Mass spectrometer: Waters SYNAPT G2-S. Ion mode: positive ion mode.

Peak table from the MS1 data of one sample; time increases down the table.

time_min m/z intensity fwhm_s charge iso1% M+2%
0.23 241.018 4.7e2 15 - - -
0.23 176.957 4.2e2 6 - - -
0.26 171.150 4.7e2 12 - - -
0.44 189.047 5.8e3 7 - - -
0.44 143.041 4.0e3 8 - - -
0.46 124.036 5.4e3 3 - - -
0.46 126.973 5.2e3 3 - - -
0.46 156.965 3.3e3 3 - - -
0.46 144.992 3.2e3 4 - - -
0.46 125.987 1.5e3 3 - - -
0.48 291.155 3.1e3 4 - - -
0.49 347.121 2.9e3 4 - - -
0.51 189.160 3.2e3 4 - - -
0.53 250.093 2.3e3 4 - - -
0.55 705.184 4.9e3 4 - - -
0.55 160.097 4.2e3 4 - - -
0.55 689.211 2.8e3 4 - - -
0.55 157.061 2.1e3 4 - - -
0.55 265.113 1.9e3 8 - - -
0.57 110.071 7.4e3 4 - - -
0.57 527.158 7.0e3 5 1 20 -
0.57 171.077 6.9e3 5 - - -
0.57 132.066 5.3e3 4 - - -
0.57 152.082 5.2e3 4 - - -
0.57 277.089 4.7e3 5 - - -
0.57 129.102 4.6e3 4 - - -
0.57 156.077 4.2e3 5 - - -
0.57 248.113 3.8e3 5 - - -
0.57 102.055 3.3e3 4 - - -
0.57 125.071 3.2e3 6 - - -
0.57 180.077 3.0e3 4 - - -
0.57 259.140 2.8e3 5 - - -
0.57 453.125 2.2e3 4 - - -
0.57 147.113 1.5e3 6 - - -
0.57 351.069 1.2e3 5 - - -
0.57 134.081 1.1e3 4 - - -
0.57 244.079 9.2e2 5 - - -
0.57 545.132 7.6e2 5 - - -
0.57 176.090 4.2e2 5 - - -
0.59 170.092 6.8e3 7 - - -
0.59 245.113 5.8e3 5 - - -
0.59 187.108 4.0e3 5 - - -
0.59 197.054 2.5e3 5 - - -
0.59 318.130 2.2e3 3 - - -
0.59 291.154 2.1e3 8 - - -
0.59 260.112 2.0e3 3 - - -
0.59 228.098 2.0e3 4 - - -
0.59 176.128 2.0e3 5 - - -
0.59 186.076 1.9e3 3 - - -
0.59 258.146 1.7e3 3 - - -
0.59 247.129 1.7e3 6 - - -
0.59 216.098 1.6e3 4 - - -
0.59 278.123 1.4e3 3 - - -
0.59 261.108 1.3e3 3 - - -
0.59 333.165 1.3e3 5 - - -
0.59 227.065 1.2e3 9 - - -
0.59 222.941 1.1e3 4 - - -
0.59 291.128 1.0e3 3 - - -
0.59 242.114 9.5e2 5 - - -
0.59 230.101 9.2e2 14 - - -
0.59 159.077 8.7e2 6 - - -
0.59 276.120 7.2e2 5 - - -
0.59 205.118 4.4e2 8 - - -
0.61 231.170 7.4e3 3 - - -
0.61 110.060 6.9e3 5 - - -
0.61 124.087 6.4e3 5 - - -
0.61 166.098 4.8e3 4 - - -
0.61 142.050 3.0e3 3 - - -
0.61 112.076 2.2e3 7 - - -
0.61 255.134 1.9e3 4 - - -
0.61 219.098 1.4e3 4 - - -
0.61 166.050 1.3e3 8 - - -
0.61 306.117 1.1e3 4 - - -
0.61 241.030 1.1e3 11 - - -
0.61 192.033 9.9e2 6 - - -
0.61 109.076 7.8e2 6 - - -
0.61 187.072 7.5e2 7 - - -
0.61 347.095 7.2e2 8 - - -
0.61 271.129 5.8e2 4 - - -
0.63 130.123 7.3e3 4 - - -
0.63 172.061 6.7e3 3 - - -
0.63 217.155 4.9e3 3 - - -
0.63 194.044 4.4e3 3 - - -
0.63 101.060 3.7e3 5 - - -
0.63 261.145 3.6e3 3 - - -
0.63 313.052 3.3e3 4 - - -
0.63 183.113 2.9e3 4 - - -
0.63 129.066 2.4e3 7 - - -
0.63 252.972 2.2e3 11 - - -
0.63 268.946 1.6e3 6 - - -
0.63 228.047 1.3e3 8 - - -
0.63 274.103 1.2e3 6 - - -
0.63 158.027 1.0e3 6 - - -
0.63 147.076 7.5e2 5 - - -
0.63 117.074 5.8e2 5 - - -
0.64 250.038 7.7e3 6 1 9 -
0.64 186.022 5.5e3 7 1 14 -
0.64 364.063 5.0e3 4 - - -
0.64 147.096 4.1e3 5 1 19 -
0.64 136.062 3.1e3 3 - - -
0.64 426.063 2.7e3 5 - - -
0.64 204.032 2.5e3 7 - - -
0.64 391.026 2.2e3 4 - - -
0.64 236.998 2.1e3 6 - - -
0.64 232.027 1.4e3 6 - - -
0.64 111.055 1.2e3 11 - - -
0.64 247.078 9.6e2 6 - - -
0.66 167.093 7.7e3 4 - - -
0.66 230.990 7.7e3 4 - - -
0.66 423.011 7.2e3 4 - - -
0.66 341.047 6.6e3 5 - - -
0.66 393.983 6.4e3 4 - - -
0.66 199.043 4.4e3 4 - - -
0.66 615.036 3.4e3 6 - - -
0.66 129.018 3.2e3 5 - - -
0.66 258.098 3.1e3 8 - - -
0.66 391.009 2.7e3 4 - - -
0.66 389.020 2.7e3 6 - - -
0.66 212.008 2.4e3 3 - - -
0.66 179.999 2.0e3 5 - - -
0.66 111.008 1.5e3 6 - - -
0.66 438.979 1.4e3 8 - - -
0.66 273.156 1.3e3 7 - - -
0.66 201.956 1.2e3 5 - - -
0.66 126.022 8.0e2 6 - - -
0.66 371.009 6.6e2 6 - - -
0.66 160.042 6.2e2 7 - - -
0.68 154.098 8.0e3 7 - - -
0.68 160.061 3.3e3 4 - - -
0.68 253.080 3.1e3 5 - - -
0.68 248.113 2.9e3 4 - - -
0.68 214.071 2.7e3 4 - - -
0.68 429.079 2.7e3 6 - - -
0.68 195.076 2.5e3 6 - - -
0.68 413.105 2.4e3 4 - - -
0.68 188.092 2.0e3 13 - - -
0.68 238.073 1.7e3 15 - - -
0.68 136.087 1.4e3 5 - - -
0.68 148.040 1.2e3 8 - - -
0.68 158.913 9.5e2 9 - - -
0.68 345.031 6.7e2 8 - - -
0.69 200.103 8.5e3 3 - - -
0.69 179.045 7.6e3 3 - - -
0.69 283.040 6.3e3 7 - - -
0.69 157.097 6.0e3 4 - - -
0.69 337.090 5.7e3 5 - - -
0.69 269.074 4.9e3 4 - - -
0.69 342.118 4.4e3 7 - - -
0.69 507.061 3.6e3 5 - - -
0.69 128.082 3.5e3 4 - - -
0.69 104.071 2.9e3 5 - - -
0.69 491.087 2.8e3 7 - - -
0.69 175.119 2.8e3 6 - - -
0.69 156.077 2.4e3 4 - - -
0.69 198.038 1.2e3 9 - - -
0.69 275.073 1.2e3 4 - - -
0.69 332.096 1.1e3 11 - - -
0.69 190.107 1.0e3 6 - - -
0.69 185.128 5.9e2 5 - - -
0.69 270.098 4.6e2 5 - - -
0.71 156.066 7.7e3 4 - - -
0.71 331.161 7.4e3 3 - - -
0.71 195.113 7.0e3 4 - - -
0.71 121.040 6.8e3 6 - - -
0.71 302.087 6.1e3 4 - - -
0.71 168.066 6.0e3 4 - - -
0.71 142.086 5.9e3 3 - - -
0.71 260.124 5.7e3 7 - - -
0.71 351.158 5.4e3 4 - - -
0.71 145.050 5.3e3 4 - - -
0.71 112.051 4.9e3 4 - - -
0.71 332.134 3.8e3 3 - - -
0.71 154.050 3.7e3 4 - - -
0.71 154.086 3.6e3 4 - - -
0.71 172.097 3.4e3 4 - - -
0.71 203.139 2.9e3 4 - - -
0.71 152.071 2.9e3 4 - - -
0.71 291.105 2.6e3 4 - - -
0.71 185.092 2.6e3 7 - - -
0.71 242.113 2.6e3 3 - - -
0.71 156.102 2.3e3 4 - - -
0.71 180.101 2.3e3 6 - - -
0.71 216.123 2.2e3 5 - - -
0.71 137.060 2.2e3 8 - - -
0.71 375.150 1.8e3 5 - - -
0.71 196.109 1.8e3 4 - - -
0.71 106.029 1.7e3 6 - - -
0.71 288.107 1.6e3 6 - - -
0.71 394.073 1.4e3 7 - - -
0.71 300.119 1.2e3 5 - - -
0.71 108.045 1.2e3 5 - - -
0.71 379.121 9.9e2 12 - - -
0.71 239.103 9.8e2 7 - - -
0.73 155.082 7.7e3 5 - - -
0.73 138.055 6.7e3 4 - - -
0.73 408.052 3.6e3 6 - - -
0.73 243.098 3.5e3 4 - - -
0.73 365.143 3.2e3 3 - - -
0.73 244.118 3.1e3 4 - - -
0.73 353.113 2.8e3 5 - - -
